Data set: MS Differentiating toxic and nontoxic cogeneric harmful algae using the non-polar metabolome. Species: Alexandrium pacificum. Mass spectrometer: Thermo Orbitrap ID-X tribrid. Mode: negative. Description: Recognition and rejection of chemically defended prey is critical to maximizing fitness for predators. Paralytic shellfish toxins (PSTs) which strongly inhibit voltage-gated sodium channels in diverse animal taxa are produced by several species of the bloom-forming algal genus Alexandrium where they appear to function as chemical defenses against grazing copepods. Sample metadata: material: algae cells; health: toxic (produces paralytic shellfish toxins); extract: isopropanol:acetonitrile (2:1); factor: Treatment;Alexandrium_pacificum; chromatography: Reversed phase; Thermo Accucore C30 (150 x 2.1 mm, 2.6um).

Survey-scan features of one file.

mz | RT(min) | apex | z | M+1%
784.562 | 3.81 | 2.4e5 | - | -
1610.183 | 3.81 | 1.1e5 | - | -
837.652 | 3.82 | 1.3e5 | - | -
802.561 | 3.83 | 2.1e5 | 1 | 62
1712.180 | 3.83 | 1.3e5 | - | -
1519.089 | 3.84 | 3.1e5 | 1 | 103
785.561 | 3.84 | 1.6e5 | - | -
851.624 | 3.84 | 1.4e5 | - | -
1607.171 | 3.85 | 4.6e5 | 1 | 93
716.487 | 3.85 | 2.8e5 | - | -
784.573 | 3.85 | 2.4e5 | 1 | 54
1544.161 | 3.85 | 2.0e5 | 1 | 100
1713.184 | 3.85 | 1.4e5 | - | -
173.436 | 3.87 | 1.6e5 | - | -
820.514 | 3.88 | 2.6e5 | 1 | 44
788.590 | 3.88 | 1.3e5 | 1 | 54
870.610 | 3.89 | 4.8e5 | 1 | 72
846.529 | 3.89 | 3.8e5 | 1 | 58
776.517 | 3.89 | 3.3e5 | 1 | 48
914.589 | 3.89 | 1.6e5 | - | -
899.605 | 3.89 | 1.6e5 | 1 | 87
730.503 | 3.89 | 1.3e5 | - | -
675.531 | 3.89 | 1.2e5 | - | -
1365.950 | 3.90 | 5.1e5 | 1 | 108
972.627 | 3.90 | 3.1e5 | 1 | 58
551.469 | 3.90 | 1.6e5 | - | -
727.516 | 3.90 | 1.5e5 | 1 | 56
679.624 | 3.90 | 1.2e5 | - | -
586.483 | 3.91 | 6.3e5 | 1 | 37
671.510 | 3.91 | 4.8e5 | 1 | 43
481.427 | 3.91 | 4.5e5 | 1 | 32
635.562 | 3.91 | 4.5e5 | 1 | 49
521.459 | 3.91 | 4.5e5 | - | -
649.577 | 3.91 | 3.9e5 | 1 | 40
772.558 | 3.91 | 3.7e5 | 1 | 43
551.506 | 3.91 | 3.2e5 | 1 | 31
565.520 | 3.91 | 2.7e5 | - | -
605.551 | 3.91 | 2.4e5 | 1 | 57
738.532 | 3.91 | 2.4e5 | 1 | 41
653.511 | 3.91 | 2.4e5 | - | -
695.445 | 3.91 | 2.3e5 | 1 | 50
451.416 | 3.91 | 2.2e5 | - | -
585.328 | 3.91 | 2.1e5 | - | -
439.416 | 3.91 | 2.0e5 | - | -
621.546 | 3.91 | 2.0e5 | - | -
825.532 | 3.91 | 1.9e5 | 1 | 45
523.474 | 3.91 | 1.9e5 | - | -
521.495 | 3.91 | 1.6e5 | - | -
677.572 | 3.91 | 1.5e5 | - | -
579.499 | 3.91 | 1.5e5 | - | -
875.562 | 3.91 | 1.4e5 | - | -
857.651 | 3.91 | 1.3e5 | 1 | 67
609.546 | 3.91 | 1.2e5 | - | -
695.619 | 3.91 | 1.2e5 | 1 | 56
465.018 | 3.91 | 1.2e5 | - | -
980.570 | 3.91 | 1.1e5 | - | -
623.562 | 3.92 | 4.2e5 | 1 | 39
700.477 | 3.92 | 4.0e5 | 1 | 40
819.451 | 3.92 | 2.6e5 | 1 | 57
609.521 | 3.92 | 2.3e5 | 1 | 31
679.588 | 3.92 | 2.1e5 | 1 | 59
649.468 | 3.92 | 1.7e5 | 1 | 37
1393.943 | 3.92 | 1.5e5 | 1 | 99
1407.977 | 3.92 | 1.4e5 | - | -
691.588 | 3.92 | 1.2e5 | 1 | 54
523.511 | 3.92 | 1.2e5 | - | -
817.468 | 3.92 | 1.1e5 | - | -
622.460 | 3.93 | 4.1e5 | 1 | 39
669.450 | 3.93 | 2.5e5 | - | -
736.492 | 3.93 | 2.3e5 | 1 | 50
469.402 | 3.93 | 1.8e5 | - | -
1416.058 | 3.93 | 1.3e5 | - | -
707.620 | 3.93 | 1.2e5 | - | -
807.519 | 3.94 | 3.2e5 | 1 | 32
638.500 | 3.94 | 2.3e5 | 1 | 39
1203.954 | 3.94 | 1.8e5 | 1 | 73
1276.938 | 3.94 | 1.2e5 | 1 | 116
811.475 | 3.94 | 1.2e5 | - | -
1013.514 | 3.95 | 3.0e5 | 1 | 68
684.449 | 3.95 | 2.4e5 | 1 | 46
680.530 | 3.95 | 1.9e5 | - | -
862.626 | 3.95 | 3.7e5 | 1 | 51
1433.002 | 3.95 | 2.0e5 | 1 | 99
1632.072 | 3.95 | 1.3e5 | 1 | 121
871.558 | 3.95 | 1.2e5 | - | -
883.519 | 3.96 | 5.6e5 | 1 | 55
674.476 | 3.96 | 3.3e5 | - | -
750.549 | 3.96 | 1.3e5 | - | -
1040.902 | 3.97 | 6.2e5 | 1 | 57
745.541 | 3.97 | 3.9e5 | 1 | 43
996.657 | 3.97 | 3.6e5 | 1 | 60
635.536 | 3.97 | 3.0e5 | 1 | 39
705.531 | 3.97 | 1.9e5 | - | -
204.989 | 3.97 | 1.2e5 | - | -
772.513 | 3.98 | 6.5e5 | 1 | 57
1066.917 | 3.98 | 4.1e5 | 1 | 85
771.518 | 3.98 | 3.3e5 | 1 | 24
1239.972 | 3.98 | 2.2e5 | 1 | 70
864.546 | 3.98 | 2.2e5 | 1 | 53
786.529 | 3.98 | 2.1e5 | 1 | 55
651.484 | 3.98 | 1.6e5 | 1 | 43
597.452 | 3.98 | 1.2e5 | - | -
825.540 | 3.99 | 3.3e5 | 1 | 58
383.353 | 3.99 | 2.8e5 | 1 | 26
967.508 | 3.99 | 2.7e5 | 1 | 92
537.426 | 3.99 | 2.7e5 | 1 | 40
159.975 | 3.99 | 2.0e5 | - | -
1170.938 | 3.99 | 1.9e5 | 1 | 89
661.577 | 3.99 | 1.4e5 | 1 | 62
631.567 | 3.99 | 1.3e5 | - | -
807.793 | 3.99 | 1.3e5 | - | -
909.579 | 4.00 | 6.6e5 | 1 | 63
712.492 | 4.00 | 4.4e5 | 1 | 46
883.848 | 4.00 | 3.6e5 | 1 | 58
790.560 | 4.00 | 2.9e5 | 1 | 51
981.487 | 4.00 | 2.6e5 | 1 | 53
501.396 | 4.00 | 2.3e5 | - | -
486.428 | 4.00 | 2.2e5 | - | -
1105.914 | 4.00 | 1.7e5 | 1 | 82
710.465 | 4.00 | 1.5e5 | 1 | 67
665.572 | 4.00 | 1.2e5 | - | -
735.615 | 4.00 | 1.1e5 | - | -
1054.917 | 4.01 | 6.0e5 | 1 | 79
841.547 | 4.01 | 5.6e5 | 1 | 44
700.492 | 4.01 | 2.7e5 | - | -
1079.955 | 4.01 | 2.1e5 | 1 | 47
645.486 | 4.01 | 1.8e5 | - | -
803.545 | 4.01 | 1.6e5 | 1 | 79
694.607 | 4.01 | 1.5e5 | - | -
553.483 | 4.01 | 1.2e5 | - | -
698.465 | 4.01 | 1.2e5 | - | -
828.540 | 4.01 | 1.1e5 | - | -
725.481 | 4.02 | 4.9e5 | 1 | 53
679.526 | 4.02 | 3.6e5 | - | -
715.500 | 4.02 | 2.4e5 | 1 | 69
913.586 | 4.02 | 2.0e5 | 1 | 59
949.570 | 4.02 | 1.5e5 | - | -
710.558 | 4.02 | 1.3e5 | - | -
607.567 | 4.03 | 7.1e5 | 1 | 41
655.515 | 4.03 | 6.6e5 | 1 | 53
699.465 | 4.03 | 5.1e5 | 1 | 51
637.577 | 4.03 | 5.0e5 | 1 | 54
648.453 | 4.03 | 4.2e5 | 1 | 18
1173.713 | 4.03 | 2.1e5 | 1 | 61
547.511 | 4.03 | 1.8e5 | - | -
889.577 | 4.03 | 1.4e5 | - | -
1129.983 | 4.03 | 1.2e5 | - | -
705.542 | 4.04 | 5.7e5 | 1 | 53
724.482 | 4.04 | 2.0e5 | - | -
1003.583 | 4.04 | 1.4e5 | - | -
313.079 | 4.04 | 1.3e5 | - | -
239.060 | 4.04 | 1.3e5 | - | -
816.576 | 4.05 | 5.6e5 | 1 | 44
551.542 | 4.05 | 1.9e5 | - | -
199.805 | 4.06 | 5.0e5 | - | -
621.582 | 4.06 | 4.8e5 | - | -
1685.117 | 4.06 | 2.2e5 | 1 | 53
201.802 | 4.06 | 2.0e5 | - | -
1451.016 | 4.07 | 2.7e5 | 1 | 96
231.932 | 4.07 | 1.7e5 | - | -
797.516 | 4.07 | 4.9e5 | - | -
1610.019 | 4.07 | 3.0e5 | 1 | 78
841.512 | 4.07 | 1.2e5 | - | -
1593.111 | 4.08 | 3.0e5 | 1 | 121
798.573 | 4.08 | 2.3e5 | 1 | 40
653.500 | 4.09 | 2.9e5 | - | -
561.419 | 4.09 | 1.6e5 | - | -
1015.530 | 4.09 | 1.5e5 | 1 | 75
743.522 | 4.09 | 1.3e5 | - | -
893.440 | 4.09 | 1.2e5 | 1 | 83
681.532 | 4.09 | 1.2e5 | - | -
195.811 | 4.10 | 6.8e5 | - | -
651.593 | 4.10 | 4.7e5 | 1 | 41
521.459 | 4.10 | 4.5e5 | 1 | 36
955.508 | 4.10 | 3.1e5 | 1 | 51
745.526 | 4.10 | 3.0e5 | - | -
1155.930 | 4.10 | 3.0e5 | 1 | 90
760.521 | 4.10 | 2.2e5 | - | -
647.598 | 4.10 | 1.4e5 | - | -
535.511 | 4.10 | 1.3e5 | - | -
873.538 | 4.11 | 4.3e5 | 1 | 50
663.593 | 4.11 | 4.2e5 | - | -
465.432 | 4.11 | 2.4e5 | 1 | 37
693.604 | 4.11 | 2.2e5 | - | -
675.484 | 4.11 | 2.1e5 | 1 | 57
929.490 | 4.11 | 2.0e5 | 1 | 48
740.547 | 4.11 | 1.9e5 | - | -
925.621 | 4.11 | 1.9e5 | 1 | 72
1531.087 | 4.11 | 1.5e5 | 1 | 55
577.520 | 4.11 | 1.5e5 | 1 | 55
675.465 | 4.11 | 1.4e5 | - | -
647.562 | 4.11 | 1.4e5 | - | -
1612.025 | 4.11 | 1.3e5 | - | -
793.657 | 4.11 | 1.2e5 | - | -
697.507 | 4.11 | 1.1e5 | - | -
1417.982 | 4.12 | 5.3e5 | 1 | 97
622.586 | 4.12 | 2.2e5 | - | -
654.503 | 4.12 | 1.7e5 | - | -
661.468 | 4.12 | 1.5e5 | - | -
777.662 | 4.12 | 1.4e5 | 1 | 60
